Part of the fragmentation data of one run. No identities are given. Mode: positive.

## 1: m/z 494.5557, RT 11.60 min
128.959   17 | 158.960   27 | 161.090   19 | 184.890   20 | 226.952   100
242.250   19 | 242.283   19 | 252.265   19 | 254.290   23 | 268.312   20
270.311   23 | 318.786   20 | 358.962   17 | 371.376   20 | 373.723   18
377.302   19 | 380.122   22 | 381.291   31 | 382.290   18 | 396.103   17
452.477   18 | 453.797   14 | 489.835   18 | 491.359   13 | 492.501   20

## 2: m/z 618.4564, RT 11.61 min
139.037   19 | 158.961   15 | 196.097   20 | 200.864   16 | 205.078   16
216.922   17 | 225.082   21 | 226.005   16 | 226.950   25 | 241.078   15
262.118   15 | 287.157   18 | 326.016   16 | 336.703   16 | 347.152   16
360.222   16 | 361.253   17 | 362.234   45 | 363.243   17 | 364.238   15
367.294   19 | 376.252   100 | 377.254   81 | 381.299   16 | 392.826   17
410.371   16 | 434.911   15 | 450.362   20 | 459.387   17 | 518.374   15
519.367   42 | 519.436   19 | 556.866   16 | 578.417   16 | 603.405   18
603.479   15

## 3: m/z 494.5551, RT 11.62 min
84.053   8 | 158.965   38 | 173.858   8 | 220.249   10 | 223.019   8
226.953   100 | 242.286   10 | 254.289   9 | 270.317   12 | 282.316   8
290.888   10 | 294.946   13 | 326.881   12 | 358.218   9 | 362.926   27
378.829   8 | 379.814   8 | 391.236   8 | 424.906   10 | 426.019   10
426.849   8 | 430.903   14 | 453.797   8 | 455.115   8 | 459.790   8
460.794   10 | 461.422   8 | 464.506   8 | 471.787   12 | 485.504   9
491.372   8 | 492.548   13

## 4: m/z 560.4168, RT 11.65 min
140.107   7 | 141.111   4 | 158.117   12 | 158.965   2 | 159.122   4
180.100   3 | 226.954   7 | 338.269   19 | 339.269   3 | 360.250   55
361.253   22 | 362.255   3 | 362.922   3 | 378.260   3 | 430.911   7
498.922   2 | 557.436   2 | 558.442   4 | 558.551   6 | 560.425   100

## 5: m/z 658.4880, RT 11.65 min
134.098   4 | 153.053   4 | 158.965   5 | 174.112   5 | 226.951   5
252.877   5 | 303.166   5 | 354.283   5 | 358.234   5 | 360.246   13
376.243   100 | 377.246   18 | 384.372   4 | 392.249   4 | 409.231   4
430.923   5 | 453.871   4 | 456.836   7 | 524.847   4 | 591.498   4
656.549   10

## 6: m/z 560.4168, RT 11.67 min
112.111   6 | 140.106   17 | 158.117   13 | 159.119   5 | 163.147   4
226.956   6 | 338.270   24 | 360.251   100 | 361.252   22 | 362.253   6
378.263   5 | 379.259   4 | 558.562   9

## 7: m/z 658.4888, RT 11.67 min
165.121   6 | 184.886   9 | 197.098   7 | 216.929   8 | 226.952   33
235.140   6 | 235.186   8 | 252.875   6 | 285.811   6 | 320.229   6
320.853   6 | 322.974   6 | 354.264   11 | 355.270   6 | 358.236   6
360.253   8 | 361.249   7 | 362.929   11 | 375.038   6 | 376.246   100
376.398   7 | 377.252   30 | 378.252   5 | 454.836   7 | 456.829   10
495.443   6 | 498.887   6 | 523.819   7 | 524.814   6 | 525.835   6
529.955   6 | 613.502   6 | 641.535   6 | 655.557   8 | 656.488   9
656.553   17

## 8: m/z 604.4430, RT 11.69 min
82.912   8 | 169.049   10 | 195.102   7 | 226.952   47 | 228.967   7
234.181   100 | 235.185   24 | 236.188   17 | 254.297   7 | 265.966   7
282.315   7 | 284.295   8 | 323.177   7 | 334.951   7 | 342.390   7
362.925   8 | 376.249   17 | 384.236   7 | 384.693   9 | 393.261   35
394.264   18 | 395.263   9 | 430.904   15 | 437.194   7 | 444.881   8
527.309   7 | 531.275   7 | 566.897   7 | 567.419   8 | 569.326   7
569.873   7 | 570.842   7 | 589.635   9 | 601.528   7 | 602.625   8
602.942   11

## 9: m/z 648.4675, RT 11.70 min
110.094   27 | 133.018   26 | 153.052   100 | 155.094   27 | 182.086   30
190.106   27 | 194.186   27 | 226.956   31 | 262.177   46 | 282.325   38
290.181   33 | 323.177   28 | 324.216   26 | 346.236   59 | 348.248   26
351.215   37 | 357.953   27 | 362.917   27 | 376.243   47 | 377.254   56
379.927   26 | 388.846   26 | 392.238   68 | 393.238   43 | 408.448   29
430.908   29 | 493.548   28 | 502.445   27 | 510.568   30 | 514.797   26
515.968   27 | 559.402   38 | 614.364   28 | 630.477   32 | 646.487   29
646.641   32

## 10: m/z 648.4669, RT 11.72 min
153.051   30 | 158.963   15 | 172.125   10 | 182.078   10 | 194.190   14
226.954   38 | 243.938   10 | 262.176   53 | 263.178   44 | 325.257   11
333.210   11 | 335.210   10 | 346.234   56 | 347.189   10 | 347.245   30
351.210   27 | 362.929   20 | 376.246   21 | 377.243   10 | 392.242   100
393.246   20 | 394.263   19 | 408.883   11 | 430.916   15 | 447.906   14
452.889   13 | 559.393   15 | 560.410   14 | 605.683   13 | 609.523   15
610.519   12 | 630.258   11 | 630.482   14 | 645.482   26 | 646.478   31
646.596   16

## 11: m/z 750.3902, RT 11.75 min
163.153   4 | 178.062   4 | 226.956   6 | 242.937   4 | 243.941   4
265.257   5 | 273.163   4 | 350.032   4 | 362.932   6 | 430.911   4
447.908   8 | 521.281   4 | 693.352   7 | 695.345   5 | 709.058   4
709.382   100 | 710.385   38 | 711.382   60 | 712.381   21 | 713.390   11
746.853   5 | 747.832   10 | 747.853   5 | 748.632   4 | 750.399   5

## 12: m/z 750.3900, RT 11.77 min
226.955   4 | 693.347   7 | 695.361   4 | 696.353   5 | 709.383   100
710.386   46 | 711.383   44 | 712.386   23

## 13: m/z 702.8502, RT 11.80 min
86.040   8 | 90.979   10 | 138.090   7 | 158.964   15 | 176.979   8
197.126   8 | 226.953   73 | 240.166   7 | 251.894   7 | 294.930   11
316.132   11 | 336.248   12 | 346.228   8 | 358.235   7 | 362.926   45
376.247   93 | 377.249   54 | 378.258   17 | 385.905   9 | 394.286   9
401.240   12 | 404.152   8 | 430.915   100 | 439.154   10 | 439.204   9
444.236   8 | 498.912   26 | 564.834   7 | 566.883   8 | 619.467   7
632.489   27 | 633.493   12 | 657.300   9 | 665.900   10 | 683.399   11
702.848   12

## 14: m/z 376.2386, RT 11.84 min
104.917   7 | 121.061   7 | 145.940   6 | 179.092   7 | 234.179   9
262.906   8 | 274.158   8 | 312.000   7 | 314.996   12 | 336.982   8
374.240   13 | 374.273   9 | 374.305   9 | 374.332   7 | 376.244   100

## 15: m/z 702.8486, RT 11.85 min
121.061   5 | 129.989   6 | 147.111   7 | 156.100   6 | 158.964   27
226.950   72 | 227.955   7 | 287.802   6 | 289.105   6 | 294.935   8
300.917   5 | 305.075   6 | 338.266   13 | 345.155   15 | 348.245   8
360.813   6 | 361.142   10 | 362.925   29 | 376.245   100 | 377.246   21
378.242   9 | 401.221   9 | 417.203   5 | 422.246   8 | 430.911   77
431.927   10 | 498.903   24 | 566.879   22 | 629.826   5 | 632.486   34
633.481   19 | 634.876   10 | 635.894   6 | 654.508   7 | 657.935   6
669.456   6

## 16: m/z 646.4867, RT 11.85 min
226.947   12 | 252.875   4 | 336.259   4 | 346.239   7 | 376.244   100
377.248   23 | 377.291   6 | 378.255   7 | 392.224   16 | 393.233   6
430.919   6 | 644.422   5 | 644.580   9

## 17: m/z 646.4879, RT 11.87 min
138.087   7 | 153.054   9 | 154.057   5 | 157.100   7 | 158.966   7
172.103   5 | 190.083   6 | 194.185   6 | 195.094   5 | 203.180   5
205.099   5 | 226.958   11 | 227.959   5 | 234.176   5 | 262.178   7
326.873   6 | 335.249   5 | 346.241   7 | 358.239   10 | 362.236   5
375.222   5 | 376.246   100 | 377.250   22 | 378.251   11 | 392.238   21
393.246   12 | 396.211   6 | 404.283   5 | 405.276   7 | 433.241   5
485.274   6 | 498.892   9 | 520.380   5 | 609.513   9 | 644.600   7
646.496   66

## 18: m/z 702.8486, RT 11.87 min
147.113   15 | 157.138   9 | 158.965   65 | 163.142   9 | 176.976   9
194.116   11 | 226.951   100 | 227.960   8 | 240.196   10 | 289.097   23
305.065   14 | 333.280   11 | 345.160   33 | 346.162   17 | 346.241   10
362.926   28 | 363.165   8 | 376.244   41 | 377.246   17 | 401.221   12
416.044   10 | 417.210   18 | 430.913   73 | 430.961   8 | 431.923   22
441.311   8 | 470.063   9 | 491.278   8 | 491.948   8 | 498.896   36
562.918   8 | 566.880   31 | 567.886   8 | 632.485   11 | 633.477   11
700.496   11

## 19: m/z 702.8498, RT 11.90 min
119.081   8 | 148.124   8 | 158.963   51 | 168.987   12 | 174.110   9
226.951   100 | 289.096   23 | 294.935   9 | 299.212   11 | 305.071   9
320.218   13 | 323.088   11 | 343.164   8 | 345.162   32 | 348.081   13
361.142   13 | 362.925   57 | 363.124   8 | 376.245   63 | 377.248   15
393.282   9 | 401.225   18 | 402.231   9 | 404.131   11 | 430.912   58
431.915   11 | 432.915   12 | 443.074   8 | 460.281   10 | 461.212   9
498.904   25 | 566.889   24 | 631.677   12 | 632.486   11 | 634.875   11
700.803   8

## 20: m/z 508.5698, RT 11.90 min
153.129   62 | 226.942   58 | 256.263   97 | 256.303   78 | 282.279   80
284.294   67 | 292.887   65 | 308.800   72 | 354.370   78 | 374.368   72
395.713   62 | 402.081   70 | 439.153   68 | 505.376   85 | 505.495   70
506.280   58 | 506.326   40 | 506.470   75 | 506.527   100 | 506.571   77
506.800   62

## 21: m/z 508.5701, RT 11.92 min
158.975   89 | 200.195   75 | 226.786   73 | 226.957   72 | 233.927   81
256.259   72 | 256.307   86 | 258.268   88 | 284.329   56 | 301.904   55
306.911   70 | 308.895   56 | 321.077   59 | 362.927   59 | 371.167   59
443.313   58 | 463.010   80 | 505.316   42 | 505.545   61 | 506.397   55
506.519   100

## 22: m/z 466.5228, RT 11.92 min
88.877   60 | 146.032   61 | 184.895   73 | 201.959   57 | 216.926   67
226.951   100 | 242.277   60 | 326.877   63 | 430.917   53 | 463.279   66
464.517   60

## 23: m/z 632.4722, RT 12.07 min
158.964   15 | 226.953   26 | 227.955   4 | 362.927   20 | 376.247   100
377.250   17 | 378.249   5 | 430.916   21 | 498.907   9 | 629.529   4

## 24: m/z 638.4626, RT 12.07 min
120.913   8 | 129.070   9 | 140.107   23 | 153.061   8 | 158.120   42
158.964   33 | 159.123   11 | 162.120   7 | 180.104   7 | 181.110   9
226.952   60 | 232.111   8 | 255.178   8 | 307.121   9 | 336.955   8
338.267   14 | 339.269   7 | 351.779   11 | 360.251   100 | 361.251   31
362.257   19 | 362.923   39 | 363.920   10 | 364.933   7 | 378.260   23
379.268   19 | 430.912   29 | 431.913   7 | 432.905   7 | 508.541   10
571.401   10 | 573.420   8 | 634.884   12 | 635.439   7 | 635.558   8
636.517   9

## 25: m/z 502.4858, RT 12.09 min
110.075   38 | 226.953   100 | 227.953   76 | 228.954   34 | 252.873   31
307.169   39 | 320.872   42 | 362.923   35 | 430.912   42 | 455.349   61
499.351   25 | 499.407   39 | 499.812   48 | 500.513   98

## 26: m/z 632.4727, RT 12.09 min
76.924   5 | 124.074   4 | 156.141   4 | 156.174   4 | 158.964   33
169.052   5 | 196.093   5 | 226.952   52 | 234.182   5 | 359.880   6
362.926   42 | 363.929   8 | 366.899   5 | 375.222   8 | 376.245   100
377.249   48 | 378.252   8 | 379.922   4 | 392.237   5 | 430.912   34
431.914   6 | 461.229   5 | 482.530   6 | 498.894   7 | 530.560   5
536.135   4 | 566.889   5 | 625.265   4 | 629.378   9 | 630.488   7
632.482   15

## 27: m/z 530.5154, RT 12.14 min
123.115   16 | 147.118   23 | 158.962   36 | 216.141   18 | 226.951   100
226.983   20 | 326.881   21 | 329.230   17 | 362.932   70 | 363.919   17
488.488   21 | 491.383   46 | 492.389   18 | 496.847   23 | 526.810   22
527.441   22 | 528.550   31

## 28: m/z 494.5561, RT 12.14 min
156.915   21 | 158.962   59 | 226.254   23 | 226.950   100 | 242.283   40
258.036   18 | 269.299   17 | 270.266   21 | 270.314   15 | 294.940   30
354.103   17 | 358.759   17 | 362.918   18 | 362.952   21 | 380.930   17
420.869   18 | 430.902   19 | 457.133   17 | 471.786   17 | 491.352   21
492.456   17 | 492.504   19

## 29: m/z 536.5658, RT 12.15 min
90.991   10 | 108.055   10 | 135.052   8 | 172.114   9 | 177.158   10
183.121   8 | 200.947   7 | 226.952   13 | 230.926   10 | 259.933   10
265.950   8 | 282.308   12 | 285.332   8 | 328.847   8 | 336.931   9
337.128   8 | 366.148   9 | 380.965   8 | 403.022   9 | 434.849   7
444.378   13 | 480.511   8 | 492.385   11 | 492.556   22 | 493.565   8
495.393   9 | 506.588   9 | 533.381   18 | 533.443   10 | 533.538   14
533.832   15 | 534.319   9 | 534.439   8 | 534.558   12 | 534.600   12
536.574   100

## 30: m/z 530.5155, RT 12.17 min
90.978   14 | 158.965   11 | 226.951   100 | 227.972   14 | 234.208   13
256.958   15 | 269.964   13 | 298.861   15 | 335.039   17 | 339.950   15
362.930   23 | 363.185   14 | 363.906   16 | 422.809   16 | 430.959   14
465.240   13 | 492.392   16 | 498.913   25 | 528.539   22

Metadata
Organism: Cyanobacteria
Acquired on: maXis
Preparation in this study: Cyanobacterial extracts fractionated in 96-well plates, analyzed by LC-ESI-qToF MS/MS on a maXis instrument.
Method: LC-ESI-qToF MS/MS, maXis
Data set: Cyanobacteria
